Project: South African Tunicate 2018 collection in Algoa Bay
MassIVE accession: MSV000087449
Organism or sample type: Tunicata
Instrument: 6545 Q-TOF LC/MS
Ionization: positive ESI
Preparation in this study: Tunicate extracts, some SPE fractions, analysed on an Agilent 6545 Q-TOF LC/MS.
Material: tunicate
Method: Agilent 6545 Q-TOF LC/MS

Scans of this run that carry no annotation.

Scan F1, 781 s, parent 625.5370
99.042 17
461.377 4
490.426 6
607.581 5
608.580 10
610.585 3
625.537 100

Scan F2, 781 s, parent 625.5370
67.053 34
162.124 19
197.128 29
625.536 100

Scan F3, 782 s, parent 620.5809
134.088 55
239.149 100
240.156 5
469.361 13
565.486 12
602.559 10
620.578 34

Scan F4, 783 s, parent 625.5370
60.043 33
90.053 16
266.251 27
625.533 100

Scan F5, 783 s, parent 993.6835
491.369 20
563.341 19
592.404 64
651.288 19
743.579 60
799.604 28
808.572 24
809.570 10
817.619 10
839.584 7
904.190 40
911.631 30
935.393 21
940.012 4
964.651 18
993.692 100

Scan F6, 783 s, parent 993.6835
89.059 43
293.077 59
308.156 49
353.171 85
411.310 100
451.247 27
490.315 56
593.297 28
687.548 33
739.464 24
756.551 52
769.597 29
846.576 64
866.615 60
893.578 27
925.590 24
956.682 22
993.695 48

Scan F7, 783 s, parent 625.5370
133.083 27
197.189 16
293.228 6
625.539 100

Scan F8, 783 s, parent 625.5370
57.071 11
60.044 13
238.238 20
255.245 4
535.591 19
625.536 100

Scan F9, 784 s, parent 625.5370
106.064 100
443.337 29

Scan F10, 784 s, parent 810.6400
71.086 40
133.103 43
248.100 36
384.314 54
556.361 66
576.450 33
587.529 23
590.471 44
591.496 30
592.478 47
604.492 100
606.492 32
620.476 34
648.513 16
649.476 29
742.588 17
774.406 29
778.611 91

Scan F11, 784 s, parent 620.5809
89.060 29
131.067 41
131.078 20
133.085 81
239.149 100
240.153 23
421.354 7

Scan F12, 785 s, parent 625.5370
60.044 33
85.101 32
358.345 30
607.586 21
625.537 100

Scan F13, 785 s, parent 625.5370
177.110 10
254.246 4
625.535 100

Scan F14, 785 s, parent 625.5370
97.064 99
107.083 100
128.061 34

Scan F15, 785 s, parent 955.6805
123.081 100
409.158 28
460.363 79
531.372 50
571.427 57
577.273 34
675.519 33
730.592 30
745.601 68
810.579 7
815.593 24
855.609 16
895.691 39
907.857 19
908.925 9
926.631 25
939.695 9
955.673 97

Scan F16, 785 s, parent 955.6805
109.064 39
139.058 21
208.069 30
293.097 100
489.317 41
507.398 67
549.482 31
551.381 22
671.407 61
701.487 36
701.525 57
776.592 37
785.587 66
787.555 29
797.515 47
824.610 51
897.632 45
955.688 27

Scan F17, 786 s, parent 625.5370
240.226 5
311.262 18
415.246 8
608.593 10
625.541 100

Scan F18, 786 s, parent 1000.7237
140.069 12
283.131 5
504.685 2
534.488 11
549.496 6
564.504 20
744.244 2
831.589 5
838.678 3
854.669 2
879.624 7
892.645 7
931.594 10
942.637 9
965.666 11
1000.718 100

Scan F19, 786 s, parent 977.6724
177.054 31
534.274 23
551.494 19
552.503 17
564.507 26
670.622 11
671.632 9
673.633 26
695.443 19
877.602 46
919.668 24
920.655 13
934.671 33
959.618 13
977.669 100

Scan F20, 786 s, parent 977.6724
82.073 100
111.042 66
272.090 50
323.120 53
353.151 88
391.274 33
405.145 90
617.578 39
643.405 45
685.427 67
750.504 68
804.594 32
875.638 51
885.570 52
890.623 98
918.658 44
947.611 34
959.651 52

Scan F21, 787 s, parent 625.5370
271.169 5
283.254 10
423.310 19
607.591 16
625.536 100

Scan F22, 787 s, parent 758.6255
139.846 3
210.081 56
631.525 16
758.629 100

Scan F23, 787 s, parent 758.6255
71.086 83
190.165 27
226.072 11
343.167 7
391.202 13
391.253 51
533.343 26
572.471 19
661.494 14
694.577 52
695.562 46
727.598 22
729.555 28
742.576 86
756.973 8
758.624 100

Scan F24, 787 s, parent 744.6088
85.103 19
233.111 4
245.147 5
700.474 4
744.606 100

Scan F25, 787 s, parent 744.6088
57.071 21
97.099 28
350.236 18
415.316 10
466.320 34
501.358 16
701.534 11
714.590 17
744.616 100

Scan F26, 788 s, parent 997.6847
427.277 17
550.383 27
676.504 23
689.504 18
846.649 6
850.616 48
871.580 25
886.613 21
897.604 16
932.717 10
939.657 22
942.245 8
967.665 15
997.697 100

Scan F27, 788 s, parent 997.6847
349.158 39
487.330 67
544.360 61
559.394 73
590.421 36
613.398 59
731.543 76
756.581 100
783.552 51
787.575 49
788.564 37
797.573 61
811.616 69
897.627 36
910.637 34
912.649 38
962.548 51
981.682 39

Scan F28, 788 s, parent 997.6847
55.055 27
57.056 23
105.067 25
261.107 17
364.284 22
379.282 19
412.202 31
431.145 23
449.210 25
451.215 25
541.346 21
667.451 21
711.545 19
784.575 36
854.671 100
855.670 36
864.661 22
997.687 19

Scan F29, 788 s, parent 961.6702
107.083 22
206.051 60
325.057 100
537.483 47
552.523 16
579.439 19
677.391 40
748.534 27
755.541 54
804.605 21
877.634 6

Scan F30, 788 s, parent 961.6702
69.070 63
97.062 71
138.026 100
193.081 89
214.057 32
282.278 34
380.166 26
384.186 29
419.235 30
454.248 21
520.335 36
588.363 49
590.434 46
673.408 20
681.448 25
790.551 25
822.595 18
931.532 21

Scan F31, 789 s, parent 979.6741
55.055 100
130.158 43
137.093 26
245.109 100
263.129 46
301.144 38
341.173 52
427.255 66
431.117 30
510.494 31
599.412 37
660.450 62
700.520 32
709.508 59
724.488 26
851.589 37
935.646 36
937.692 31

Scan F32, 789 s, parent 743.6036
287.091 92
339.294 100
491.340 46
492.374 71
743.610 42

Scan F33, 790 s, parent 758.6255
193.086 7
209.098 34
495.445 23
758.627 100

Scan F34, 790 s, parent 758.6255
83.086 87
184.074 79
239.088 81
311.293 20
312.164 36
321.274 29
409.348 21
421.281 21
473.367 9
504.326 15
697.524 36
699.601 7
727.615 11
758.620 100

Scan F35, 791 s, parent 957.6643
140.042 55
337.270 29
531.473 100
608.416 9
609.411 67
647.442 50
691.502 72
744.520 43
759.566 16
771.559 23
811.591 39
884.640 27
894.672 34
897.636 19
926.611 21
940.644 13

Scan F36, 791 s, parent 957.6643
67.053 60
100.113 55
175.111 50
308.160 49
309.093 50
385.157 48
446.278 99
493.307 100
511.306 65
536.468 48
545.350 47
599.492 94
655.486 46
675.449 38
717.530 84
729.461 30
782.588 37
813.580 79

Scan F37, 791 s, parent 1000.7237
306.161 1
315.747 4
565.513 4
687.512 2
785.568 3
859.660 3
958.773 6
983.708 2
985.703 2
1000.723 100

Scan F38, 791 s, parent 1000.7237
254.144 8
287.162 7
289.209 5
291.099 4
309.138 7
467.224 4
627.513 7
701.422 4
784.581 5
787.575 4
854.652 8
855.591 4
859.580 4
859.625 6
920.402 7
925.671 5
971.486 5
1000.726 100

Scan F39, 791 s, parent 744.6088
184.095 16
495.434 11
545.487 4
700.474 4
727.597 15
744.613 100

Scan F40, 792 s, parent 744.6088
169.046 8
209.132 11
442.298 4
477.337 8
527.353 4
549.487 1
744.608 100

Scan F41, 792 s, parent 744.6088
57.070 100
548.473 9
726.585 27
727.603 13
744.612 75

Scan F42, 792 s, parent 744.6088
205.089 14
589.342 12
595.364 6
714.527 14
729.284 8
744.612 100

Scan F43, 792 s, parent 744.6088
110.106 53
112.077 7
131.085 65
184.166 52
209.078 43
441.341 24
445.300 15
490.232 24
518.360 14
574.471 5
681.557 37
714.589 22
742.591 5
744.605 100

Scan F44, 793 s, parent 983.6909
100.047 38
193.103 53
276.025 46
285.106 100
342.169 83
343.134 27
361.196 30
461.210 88
521.462 83
684.527 61
690.513 46
701.524 22
715.546 25
756.496 48
771.549 29
869.602 37
940.689 77
949.665 30

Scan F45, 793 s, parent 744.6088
499.356 25
510.458 28
744.613 100

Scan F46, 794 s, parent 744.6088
107.087 11
350.232 34
461.281 2
548.454 9
575.505 23
686.568 4
712.546 10
744.608 100

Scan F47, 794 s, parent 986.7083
291.116 25
311.257 24
319.214 52
578.512 7
663.462 13
665.378 11
717.452 28
799.585 6
890.623 11
912.659 4
926.675 13
941.655 11
941.693 24
953.664 16
986.703 100

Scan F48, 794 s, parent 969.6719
333.204 69
339.194 40
455.329 8
661.539 66
703.411 12
714.526 5
838.206 10
898.640 17
937.651 28
969.681 100

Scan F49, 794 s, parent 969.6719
71.049 100
145.068 78
323.147 30
405.302 68
436.283 35
483.294 42
564.349 50
579.521 31
599.492 44
741.553 66
755.571 48
771.368 42
785.594 84
859.619 39
865.611 46
881.602 39
895.524 44
925.626 32

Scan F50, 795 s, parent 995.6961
125.094 46
125.117 3
271.100 3
496.506 3
523.509 5
537.337 5
606.386 5
615.387 10
672.524 21
725.567 13
730.552 5
771.562 27
836.628 18
940.606 18
965.666 3
979.605 14
995.687 100

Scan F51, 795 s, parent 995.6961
151.036 41
213.112 62
260.098 28
273.185 38
279.193 69
304.152 62
403.200 59
459.202 48
563.497 29
579.532 31
703.433 63
786.620 61
829.578 58
922.603 100
963.623 29
979.649 40
981.695 69
995.708 46

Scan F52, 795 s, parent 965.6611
348.250 46
359.079 84
373.236 100
379.178 73
509.364 58
611.421 91
623.491 87
656.621 95
663.390 61
713.400 49
726.500 73
809.590 70
835.653 46
865.600 65
866.595 56
919.624 74
936.613 49
965.654 93

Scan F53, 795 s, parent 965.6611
85.063 100
85.099 72
87.041 52
95.087 44
98.058 62
196.103 39
230.018 37
293.132 51
339.121 56
453.314 39
521.427 41
543.323 38
549.480 64
551.323 74
667.456 39
673.470 57
697.480 54
715.478 35

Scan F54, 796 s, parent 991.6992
417.154 12
433.258 56
523.468 12
550.495 27
553.385 13
573.478 41
707.454 56
823.598 45
832.069 20
845.597 28
850.646 8
896.402 30
959.693 21
991.702 100

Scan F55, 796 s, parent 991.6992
57.069 35
69.034 100
353.131 41
381.335 21
391.169 34
448.202 28
571.464 60
629.510 30
731.474 40
755.562 57
791.561 91
795.611 23
804.585 37
833.163 23
845.595 30
931.701 34
946.709 20
946.745 34

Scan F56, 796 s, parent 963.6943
309.242 74
451.075 79
523.459 85
577.516 69
581.375 100
656.623 17
907.659 40
927.691 37

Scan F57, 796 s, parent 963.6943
52.999 33
165.088 99
211.117 72
282.279 17
353.171 28
407.171 29
534.441 21
537.377 41
622.615 18
631.556 18
745.307 21
788.628 22
863.636 19
867.590 25
921.699 26
927.680 67
929.693 18
963.685 100

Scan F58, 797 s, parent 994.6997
525.378 47
628.525 10
738.576 26
758.524 100
758.580 7
825.617 7
827.597 23
846.149 12
863.606 6
912.628 14
929.714 62
937.659 19

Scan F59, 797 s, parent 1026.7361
260.125 38
321.135 48
378.264 34
465.162 42
574.386 37
577.527 36
697.502 31
743.506 100
779.566 42
799.567 42
913.645 35
924.639 53
925.660 43
940.611 60
951.669 51
981.703 46
982.651 40
990.655 37

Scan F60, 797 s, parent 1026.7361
128.990 59
177.125 44
209.128 42
245.169 51
305.131 41
311.261 100
319.190 43
351.168 71
420.135 71
454.249 80
476.199 62
581.514 60
586.411 59
589.365 44
593.541 41
726.500 53
769.549 45
982.683 49

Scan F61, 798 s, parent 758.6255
57.070 81
115.079 36
249.108 87
433.261 18
549.464 37
553.380 26
611.394 43
696.580 31
729.552 40
758.629 100

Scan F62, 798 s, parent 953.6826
279.224 50
363.173 21
465.357 62
523.460 36
551.493 19
596.569 28
632.058 25
633.135 12
693.483 37
727.551 14
835.637 19
841.572 28
849.643 32
853.547 17
920.592 14
921.794 17
939.722 18
953.696 100

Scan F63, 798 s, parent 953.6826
131.087 41
181.081 79
366.227 30
533.341 58
551.502 94
572.488 55
586.384 100
586.451 46
653.466 79
683.445 69
741.551 91
795.562 57
849.618 62
858.438 39
879.622 38
881.636 44
907.620 80
910.598 46

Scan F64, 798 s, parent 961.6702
269.153 100
501.692 5
591.394 38
623.492 86
768.584 46
805.560 100
885.641 36
904.699 59
915.643 15
932.632 21

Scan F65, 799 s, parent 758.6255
184.073 19
435.369 1
484.332 18
535.510 6
657.406 9
694.564 5
721.832 8
727.552 10
729.563 3
758.629 100

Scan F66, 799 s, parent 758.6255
112.048 23
184.077 35
211.095 54
265.104 51
354.100 79
503.328 21
503.360 44
551.501 20
615.430 31
672.516 25
694.574 36
716.473 23
728.617 11
730.881 9
758.621 100

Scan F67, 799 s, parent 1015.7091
349.204 9
422.323 27
814.632 10
843.657 12
852.137 10
885.631 16
911.671 11
940.706 7
955.488 13
971.670 8
983.719 22
997.686 10
1001.531 20
1015.715 100

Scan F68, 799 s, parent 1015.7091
277.136 97
351.148 61
431.321 56
493.340 100
578.399 56
605.300 62
726.525 52
767.577 69
785.576 87
852.482 100
867.638 58
871.634 78
939.648 51
941.675 44
956.713 42
971.648 40
982.740 89
986.661 60

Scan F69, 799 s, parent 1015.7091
57.070 100
203.102 11
211.059 11
348.147 12
363.140 10
364.176 23
467.213 9
467.260 13
549.488 8
574.338 25
663.479 20
674.499 11
693.466 12
700.484 12
727.542 26
753.516 8
979.674 9
1000.689 20

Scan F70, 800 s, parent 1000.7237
642.215 4
744.469 1
779.504 1
840.950 2
854.657 4
896.657 5
964.631 3
998.121 4
1000.722 100

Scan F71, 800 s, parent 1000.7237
215.174 9
233.032 4
261.118 4
290.182 4
450.294 5
600.504 4
685.411 4
729.560 7
840.652 3
854.670 6
855.671 3
856.677 4
866.651 4
887.422 5
898.661 4
899.584 3
956.683 6
1000.724 100

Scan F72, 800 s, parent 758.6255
167.105 32
277.224 2
323.769 3
435.318 2
485.342 14
494.421 11
502.324 23
532.410 15
551.502 20
601.514 9
694.600 6
705.535 10
728.590 9
758.623 100

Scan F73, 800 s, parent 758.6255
81.070 39
81.087 5
111.119 7
131.086 14
213.162 12
286.244 11
584.462 9
607.508 17
636.525 7
642.532 6
667.524 33
694.574 7
696.589 2
727.615 12
728.593 28
758.623 100

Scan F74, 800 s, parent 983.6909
265.081 42
309.148 9
370.205 100
547.388 17
943.539 19
967.639 8
